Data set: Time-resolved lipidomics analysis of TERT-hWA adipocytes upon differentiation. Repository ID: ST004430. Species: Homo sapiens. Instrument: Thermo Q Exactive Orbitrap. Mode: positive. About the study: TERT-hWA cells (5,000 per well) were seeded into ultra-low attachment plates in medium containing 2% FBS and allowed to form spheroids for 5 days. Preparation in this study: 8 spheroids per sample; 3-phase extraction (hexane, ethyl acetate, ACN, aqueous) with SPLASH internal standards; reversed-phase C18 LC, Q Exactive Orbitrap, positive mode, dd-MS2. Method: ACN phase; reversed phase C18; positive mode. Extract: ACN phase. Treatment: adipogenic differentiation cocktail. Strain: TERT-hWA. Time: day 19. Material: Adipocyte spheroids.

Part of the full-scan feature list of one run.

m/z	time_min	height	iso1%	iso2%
406.3297	15.41	3.9e4	-	-
285.2428	15.41	3.9e4	-	-
489.8769	15.46	4.6e4	-	-
276.8788	15.46	4.1e4	-	-
448.3508	15.46	4.0e4	-	-
710.6306	15.50	1.5e5	49	-
801.6862	15.50	8.2e4	51	-
538.1644	15.50	4.4e4	-	-
468.8157	15.50	4.0e4	-	-
277.1779	15.50	3.9e4	-	-
286.2745	15.50	3.8e4	-	-
255.1211	15.55	4.5e4	-	-
273.1391	15.55	4.0e4	-	-
375.2145	15.59	4.5e4	-	-
495.8345	15.59	3.8e4	-	-
328.2484	15.59	3.8e4	-	-
432.9191	15.64	3.7e4	-	-
322.2956	15.64	3.6e4	-	-
677.5128	15.68	6.6e4	-	-
480.1585	15.68	4.1e4	-	-
659.5159	15.72	3.3e4	-	-
834.6811	15.77	1.5e5	59	-
812.6992	15.77	1.3e5	-	-
470.2467	15.77	4.4e4	-	-
300.2540	15.77	3.9e4	-	-
536.8787	15.77	3.7e4	-	-
279.1803	15.81	3.8e4	-	-
344.0353	15.81	3.6e4	-	-
310.2010	15.90	3.6e4	-	-
869.7216	15.95	5.4e4	-	-
625.8504	15.99	3.8e4	-	-
817.7089	16.08	7.4e4	-	-
402.3584	16.08	6.1e4	-	-
393.2881	16.08	5.1e4	-	-
311.2212	16.08	3.6e4	-	-
843.7051	16.12	8.8e4	-	-
276.1810	16.12	4.4e4	-	-
328.2486	16.12	3.6e4	-	-
406.3296	16.17	3.7e4	-	-
330.2643	16.17	3.4e4	-	-
